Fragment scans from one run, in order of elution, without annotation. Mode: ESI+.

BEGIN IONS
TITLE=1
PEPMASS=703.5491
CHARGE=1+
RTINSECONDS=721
226.952 100
184.074 87
158.964 30
90.977 16
227.956 4
END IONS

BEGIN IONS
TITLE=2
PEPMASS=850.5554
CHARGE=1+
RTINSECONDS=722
146.982 100
599.502 36
86.097 25
577.519 18
600.505 11
578.523 6
188.009 4
723.494 4
END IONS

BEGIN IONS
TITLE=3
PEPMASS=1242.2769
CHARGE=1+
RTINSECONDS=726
146.982 100
599.501 35
86.097 32
226.952 23
723.489 15
625.518 13
573.485 13
158.964 11
242.925 11
600.506 11
577.516 11
782.568 11
188.009 10
162.956 6
184.074 5
90.977 5
756.546 5
783.568 4
END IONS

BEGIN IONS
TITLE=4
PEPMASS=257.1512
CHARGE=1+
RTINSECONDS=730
257.154 100
175.098 56
214.109 54
216.127 44
215.105 41
149.082 38
173.082 35
110.072 35
136.087 32
134.071 30
176.093 30
148.087 29
240.125 29
161.082 28
188.093 28
122.072 26
137.082 25
163.098 24
95.061 23
215.130 22
174.077 22
109.076 22
189.114 22
229.120 21
199.099 21
174.102 20
124.087 20
230.141 19
81.045 19
187.098 19
218.128 19
97.077 18
135.067 18
200.092 18
160.087 17
190.109 17
END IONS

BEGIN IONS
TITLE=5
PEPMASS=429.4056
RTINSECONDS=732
158.964 100
90.977 81
226.952 28
338.342 5
END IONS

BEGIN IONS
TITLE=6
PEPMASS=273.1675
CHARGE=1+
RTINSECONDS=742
273.166 100
112.087 26
124.087 23
163.097 23
110.072 23
189.114 21
230.140 20
148.087 19
136.087 18
150.103 18
109.076 17
165.114 17
151.098 16
231.136 15
111.092 15
177.114 15
214.109 14
162.102 14
175.097 13
191.130 13
97.077 13
215.130 12
123.092 12
190.108 12
138.103 11
149.082 11
137.082 11
187.097 10
216.124 10
254.248 10
90.977 10
56.050 10
98.072 9
161.082 9
95.061 9
203.130 9
END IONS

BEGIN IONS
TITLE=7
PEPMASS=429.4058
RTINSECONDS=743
158.964 100
90.977 80
226.952 26
END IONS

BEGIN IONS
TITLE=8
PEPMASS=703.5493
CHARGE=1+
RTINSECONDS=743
184.074 100
226.952 32
158.964 11
90.977 6
86.097 5
END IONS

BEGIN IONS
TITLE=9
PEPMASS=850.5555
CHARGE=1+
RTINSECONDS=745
146.982 100
599.502 34
86.097 24
577.520 19
600.505 11
578.523 5
188.009 5
723.494 4
END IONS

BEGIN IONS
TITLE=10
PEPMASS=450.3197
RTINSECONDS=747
358.308 100
404.314 67
450.322 56
360.324 30
90.977 29
336.803 21
359.311 19
405.318 17
308.809 13
326.818 11
161.018 8
158.964 8
349.835 8
107.967 8
357.296 8
334.808 7
359.820 7
361.327 7
108.949 7
315.192 7
403.302 7
318.792 6
96.922 5
106.951 5
80.949 5
120.988 5
381.803 5
132.988 4
105.071 4
END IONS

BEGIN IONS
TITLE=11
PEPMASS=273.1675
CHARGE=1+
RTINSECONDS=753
273.166 100
110.072 31
230.140 23
189.114 22
163.098 22
112.087 21
124.087 21
136.087 20
148.087 20
231.136 19
122.072 17
149.082 17
109.076 16
175.098 15
150.103 15
97.076 15
151.098 15
190.109 14
137.082 13
162.103 13
214.110 13
111.092 13
98.072 13
111.080 11
255.137 11
165.114 11
138.103 11
187.098 11
215.129 10
134.071 10
95.061 10
177.114 10
56.050 10
204.125 9
98.108 9
216.125 9
END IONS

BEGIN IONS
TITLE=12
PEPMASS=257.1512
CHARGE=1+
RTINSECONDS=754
257.153 100
175.098 81
120.988 80
214.109 79
216.127 66
110.072 66
215.105 58
149.082 57
148.087 56
215.129 50
173.082 45
188.093 41
122.072 40
136.087 40
199.098 39
230.140 39
189.114 39
134.071 38
176.093 38
109.077 37
240.125 37
174.102 36
163.098 36
174.077 35
187.098 35
229.120 34
95.061 34
137.082 32
161.082 31
124.087 31
97.077 29
81.045 27
112.087 27
135.067 27
241.120 26
177.114 26
END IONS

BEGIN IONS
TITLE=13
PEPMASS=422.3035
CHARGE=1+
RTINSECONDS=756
90.977 100
80.949 83
158.964 80
82.946 32
216.922 27
360.287 20
375.306 16
226.952 14
362.303 14
149.018 7
376.318 7
218.920 5
98.105 5
END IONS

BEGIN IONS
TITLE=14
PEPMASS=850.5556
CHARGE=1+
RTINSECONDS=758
146.982 100
599.502 38
86.097 25
577.520 20
600.505 11
578.523 7
188.009 6
723.494 4
END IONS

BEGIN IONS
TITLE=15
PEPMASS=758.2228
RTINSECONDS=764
184.074 100
146.982 41
299.062 24
86.097 16
167.056 13
359.029 12
239.095 9
91.058 9
225.043 5
552.507 5
114.074 5
574.490 5
344.977 4
END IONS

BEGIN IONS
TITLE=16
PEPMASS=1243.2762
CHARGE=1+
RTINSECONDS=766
146.982 100
242.926 76
122.925 47
226.952 43
86.097 38
162.956 35
258.900 31
599.502 25
139.915 21
378.903 21
232.897 19
259.917 16
112.896 14
362.926 13
106.951 12
782.564 12
577.518 12
158.964 12
723.493 12
762.495 11
600.507 11
156.042 11
174.938 10
216.923 10
114.893 10
123.941 10
248.871 9
275.890 9
188.008 9
724.499 8
96.922 6
625.515 5
90.977 5
394.872 5
234.894 5
395.890 4
END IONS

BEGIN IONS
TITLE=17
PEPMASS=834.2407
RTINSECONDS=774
184.074 100
146.982 35
91.058 28
86.097 28
299.062 26
239.095 23
167.056 20
355.070 16
300.063 11
240.096 10
356.071 10
285.010 10
359.029 9
478.329 8
225.043 8
114.074 8
360.029 6
301.060 6
357.068 6
651.528 5
286.011 5
185.078 5
344.975 4
283.999 4
95.086 4
104.108 4
END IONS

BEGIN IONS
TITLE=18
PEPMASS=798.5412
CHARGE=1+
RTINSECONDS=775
162.956 100
86.097 55
184.074 43
577.521 5
146.982 5
71.074 4
95.086 4
END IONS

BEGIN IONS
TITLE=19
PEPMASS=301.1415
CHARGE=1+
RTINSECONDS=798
224.898 100
253.881 94
215.902 49
276.897 27
254.888 26
208.884 26
206.888 25
248.879 23
241.884 21
255.881 21
197.891 21
226.894 19
247.915 16
238.916 15
236.878 15
301.140 13
220.884 12
267.897 11
294.884 11
278.872 10
235.871 9
249.879 8
220.906 7
259.897 7
278.898 6
231.899 6
271.894 5
276.873 5
263.982 5
243.879 5
149.940 5
209.890 5
277.902 5
222.901 5
229.904 4
225.886 4
END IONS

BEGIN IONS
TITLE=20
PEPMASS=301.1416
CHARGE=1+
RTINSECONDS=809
253.881 100
224.898 48
215.902 47
276.898 26
197.891 21
254.886 15
267.897 14
206.888 13
208.884 12
248.879 9
238.916 9
226.894 9
241.882 9
255.882 8
301.141 8
235.870 8
236.878 7
247.914 6
278.870 4
294.884 4
220.906 4
END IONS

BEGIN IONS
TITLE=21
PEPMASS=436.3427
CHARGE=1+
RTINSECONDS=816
149.024 100
167.034 18
71.086 17
98.985 15
226.894 14
57.071 13
150.027 7
END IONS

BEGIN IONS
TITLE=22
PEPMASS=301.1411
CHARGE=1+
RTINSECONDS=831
253.881 100
215.901 49
276.898 35
224.898 33
267.897 26
197.891 20
235.870 17
254.886 16
251.885 13
301.140 13
206.888 8
236.878 8
208.884 8
238.916 7
209.892 7
241.881 6
248.879 6
226.893 5
225.885 5
255.883 5
229.919 4
249.886 4
268.900 4
END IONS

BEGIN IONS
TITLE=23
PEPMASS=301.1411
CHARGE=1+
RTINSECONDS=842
253.881 100
224.898 43
215.902 40
276.898 37
267.897 25
235.871 20
197.891 19
301.141 18
251.885 17
254.885 15
208.883 12
206.888 10
209.892 9
241.881 8
248.879 8
225.886 8
236.879 8
226.894 8
238.915 7
249.886 6
159.969 6
278.822 6
219.875 5
219.949 5
131.975 5
263.866 5
290.913 5
149.941 4
END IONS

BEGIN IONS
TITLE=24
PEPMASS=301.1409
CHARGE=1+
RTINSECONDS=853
253.881 100
224.898 55
276.898 44
215.902 40
267.896 33
301.140 32
235.870 24
254.887 19
197.891 17
251.885 16
209.892 12
225.885 11
248.879 10
208.884 10
226.894 10
159.970 10
249.887 10
206.887 9
238.915 9
219.949 9
278.821 8
236.876 7
295.891 7
290.914 7
241.881 6
149.940 6
220.883 6
255.882 5
213.906 5
278.898 5
131.974 5
229.917 5
268.852 4
END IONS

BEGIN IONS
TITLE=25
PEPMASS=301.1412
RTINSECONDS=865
253.881 100
224.898 69
276.899 54
301.140 50
215.902 42
267.897 37
235.871 26
251.886 24
159.969 16
278.821 16
254.887 15
206.888 14
208.883 14
209.891 14
219.949 14
197.891 14
248.880 13
238.915 10
149.940 10
226.894 10
249.885 9
131.974 9
220.883 9
241.882 8
263.865 8
225.885 8
268.897 7
268.852 7
219.876 7
290.914 7
245.079 7
236.878 7
295.892 7
113.964 7
57.071 6
END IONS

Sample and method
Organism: Mus musculus
MS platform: Q Exactive Plus
Study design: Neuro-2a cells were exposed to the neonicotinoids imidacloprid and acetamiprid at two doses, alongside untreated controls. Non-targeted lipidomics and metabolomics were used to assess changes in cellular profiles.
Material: cells
Treatment: acetamiprid
Strain: Neuro-2a
Title: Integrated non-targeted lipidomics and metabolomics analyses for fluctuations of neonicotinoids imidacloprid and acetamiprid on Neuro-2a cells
